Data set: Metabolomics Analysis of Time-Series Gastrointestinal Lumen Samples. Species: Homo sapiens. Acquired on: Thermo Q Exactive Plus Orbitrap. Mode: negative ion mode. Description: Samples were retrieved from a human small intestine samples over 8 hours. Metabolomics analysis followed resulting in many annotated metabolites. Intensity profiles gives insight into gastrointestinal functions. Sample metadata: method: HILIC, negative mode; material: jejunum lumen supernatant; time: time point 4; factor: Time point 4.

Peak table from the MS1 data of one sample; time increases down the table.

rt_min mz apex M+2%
5.42 61.987 2.5e5 -
5.42 299.097 1.2e5 14
5.43 612.329 2.0e5 14
5.43 399.166 1.5e5 -
5.43 71.012 1.5e5 -
5.43 140.984 8.8e4 -
5.43 223.078 8.3e4 -
5.44 142.997 5.2e5 -
5.44 100.932 4.5e5 -
5.44 112.984 4.0e5 -
5.44 116.927 2.8e5 -
5.44 285.118 2.7e5 -
5.44 221.083 1.9e5 -
5.44 189.003 1.2e5 -
5.44 232.058 1.1e5 -
5.44 190.927 1.1e5 -
5.44 146.937 1.0e5 -
5.45 87.007 3.1e5 -
5.45 111.007 2.7e5 -
5.45 297.118 1.5e5 -
5.45 72.992 1.5e5 -
5.45 84.007 1.1e5 -
5.45 351.092 1.0e5 -
5.45 590.345 2.5e5 9
5.45 568.359 1.3e5 -
5.46 214.995 8.7e4 -
5.47 211.081 4.3e5 -
5.47 300.637 3.8e5 -
5.47 201.052 2.8e5 32
5.47 427.181 1.9e5 -
5.47 509.310 9.2e4 49
5.47 510.288 8.4e4 -
5.48 103.002 6.8e5 -
5.48 119.033 3.4e5 -
5.48 586.313 1.4e5 -
5.48 497.288 1.7e5 -
5.48 509.287 1.3e5 -
5.48 197.807 1.1e5 -
5.48 554.344 8.7e4 -
5.49 87.007 2.6e5 -
5.49 169.832 2.0e5 -
5.49 167.835 1.6e5 -
5.49 171.830 1.1e5 -
5.51 562.314 1.4e5 -
5.52 499.503 1.9e5 -
5.52 331.012 1.8e5 -
5.53 499.346 1.5e5 -
5.53 480.277 2.3e5 -
5.53 246.074 1.2e5 -
5.53 100.932 5.4e5 -
5.53 124.825 3.7e5 -
5.53 483.272 2.1e5 -
5.53 499.235 2.1e5 -
5.53 495.235 2.1e5 -
5.53 125.071 1.5e5 -
5.53 125.073 1.5e5 -
5.54 304.209 1.4e5 -
5.55 538.314 2.2e5 -
5.55 598.213 1.3e5 -
5.55 225.068 8.7e4 -
5.55 464.300 5.4e5 4
5.55 169.832 1.1e5 -
5.56 588.329 4.8e5 -
5.56 119.033 2.3e5 -
5.56 297.118 1.2e5 -
5.56 286.621 1.2e5 -
5.56 167.835 1.0e5 -
5.56 164.056 2.6e5 -
5.56 590.344 1.9e5 -
5.56 165.075 1.5e5 -
5.56 62.927 1.5e5 -
5.56 63.151 1.2e5 -
5.56 611.369 1.0e5 -
5.56 739.261 9.9e4 -
5.57 142.997 1.6e5 -
5.58 187.940 2.3e5 -
5.58 103.002 2.1e5 -
5.58 586.313 9.1e4 -
5.59 100.932 3.7e5 -
5.59 554.314 2.5e5 -
5.59 111.007 8.8e4 -
5.59 132.866 5.5e5 -
5.60 62.703 1.0e5 -
5.60 552.329 9.5e4 -
5.61 132.866 3.6e5 -
5.61 463.234 2.1e5 5
5.62 480.308 5.6e5 4
5.62 135.082 3.9e5 -
5.62 60.148 3.5e5 -
5.62 135.085 1.9e5 -
5.62 530.301 1.9e5 29
5.62 135.333 1.1e5 -
5.62 478.292 1.1e5 -
5.62 65.013 1.9e5 -
5.62 484.272 1.6e5 -
5.63 286.621 3.9e5 -
5.63 562.313 2.2e5 -
5.63 356.254 2.0e5 -
5.64 292.621 4.8e5 -
5.65 507.222 6.1e5 6
